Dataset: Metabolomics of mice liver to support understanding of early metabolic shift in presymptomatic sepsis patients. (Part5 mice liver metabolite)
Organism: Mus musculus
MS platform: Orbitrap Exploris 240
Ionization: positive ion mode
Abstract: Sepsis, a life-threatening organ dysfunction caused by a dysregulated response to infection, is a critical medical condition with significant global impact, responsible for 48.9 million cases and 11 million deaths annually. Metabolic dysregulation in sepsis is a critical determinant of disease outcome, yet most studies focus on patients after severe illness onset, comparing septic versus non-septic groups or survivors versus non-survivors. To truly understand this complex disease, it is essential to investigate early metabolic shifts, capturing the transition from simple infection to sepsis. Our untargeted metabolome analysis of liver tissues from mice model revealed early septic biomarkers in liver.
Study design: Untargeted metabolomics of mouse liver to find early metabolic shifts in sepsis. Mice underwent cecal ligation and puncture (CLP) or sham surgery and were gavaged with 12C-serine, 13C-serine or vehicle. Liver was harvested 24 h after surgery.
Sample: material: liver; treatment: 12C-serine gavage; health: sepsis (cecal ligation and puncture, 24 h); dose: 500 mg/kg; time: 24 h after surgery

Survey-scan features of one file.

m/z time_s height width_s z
281.247 529 1.4e5 30 -
123.055 529 1.3e5 17 -
778.597 530 7.3e5 3 -
267.172 530 6.0e5 7 -
758.570 530 3.0e5 8 -
257.211 531 1.2e6 4 -
366.285 531 7.9e5 4 -
349.259 531 6.8e5 4 -
392.283 531 1.9e5 3 -
308.900 531 1.8e5 73 -
387.214 531 7.2e5 3 -
310.201 531 3.4e5 4 -
380.300 531 3.3e5 3 -
335.126 532 1.3e6 4 -
310.310 532 1.3e6 12 1
248.258 532 4.8e5 3 -
239.070 532 2.8e5 3 -
351.099 532 2.6e5 3 -
231.159 532 1.7e5 19 -
265.216 532 4.8e5 3 -
195.102 532 4.6e5 3 -
177.091 532 2.3e5 3 -
266.209 533 1.2e6 4 1
269.247 533 5.1e5 5 -
223.096 533 4.1e5 3 -
381.297 533 3.3e5 12 -
332.293 533 3.2e5 6 -
553.408 533 2.0e5 19 -
309.119 534 2.3e5 3 -
445.276 534 1.9e5 3 -
378.249 535 2.8e5 3 -
213.185 535 1.3e5 13 -
383.204 536 7.6e5 3 -
129.055 536 7.0e5 4 -
203.128 536 4.1e5 4 -
281.173 536 4.1e5 3 -
143.070 536 2.4e5 5 -
223.064 536 1.2e6 4 -
222.183 536 1.2e6 3 -
167.055 536 7.3e5 3 -
371.101 536 6.9e5 4 1
298.082 536 5.3e5 4 -
299.062 536 3.7e5 4 -
299.079 536 3.7e5 3 -
149.045 536 3.1e5 3 -
411.094 536 2.7e5 3 -
163.060 536 2.0e5 3 -
181.071 536 2.0e5 3 -
115.039 536 1.6e5 19 -
330.210 537 2.0e5 7 -
256.227 538 1.6e5 4 -
181.050 538 4.5e5 3 -
317.115 538 4.3e5 3 -
310.201 538 2.8e5 3 -
359.291 538 2.6e5 4 -
233.211 539 4.7e5 4 -
207.174 539 1.8e5 11 -
332.331 540 2.6e5 3 -
309.204 540 1.8e5 24 -
683.293 540 1.6e5 11 -
129.055 540 3.7e5 4 -
217.143 540 2.8e5 8 -
698.263 540 2.4e5 12 -
111.044 540 1.8e5 7 -
450.825 540 1.4e5 12 -
123.092 540 1.4e5 9 -
250.178 540 1.4e5 11 -
100.112 540 1.2e5 11 -
399.235 541 7.4e5 4 -
359.243 541 3.4e5 4 -
277.237 541 2.9e5 3 -
226.141 541 1.2e5 12 -
293.209 542 2.4e5 4 -
267.925 542 1.6e5 11 -
271.227 542 1.4e6 5 1
285.242 542 7.5e5 5 -
782.570 542 3.0e5 5 -
253.216 542 1.6e5 7 -
84.081 542 1.2e5 12 -
331.002 543 1.7e5 22 -
102.091 543 1.5e5 60 -
136.022 543 1.5e5 14 -
275.222 544 8.3e5 4 -
275.258 544 6.5e5 4 -
292.285 544 6.5e5 4 -
233.190 544 6.1e5 4 -
355.215 544 3.5e5 3 -
183.174 544 2.5e5 4 -
659.482 544 2.1e5 20 2
222.112 544 1.5e5 23 -
169.086 544 1.4e5 20 -
397.237 544 5.8e5 6 -
406.297 544 2.8e5 5 -
415.247 544 2.6e5 6 -
199.180 544 1.9e5 112 -
251.000 544 1.9e5 24 -
447.347 544 1.6e5 22 -
123.117 544 1.4e5 17 -
719.492 545 9.3e5 3 1
392.281 545 5.1e5 6 -
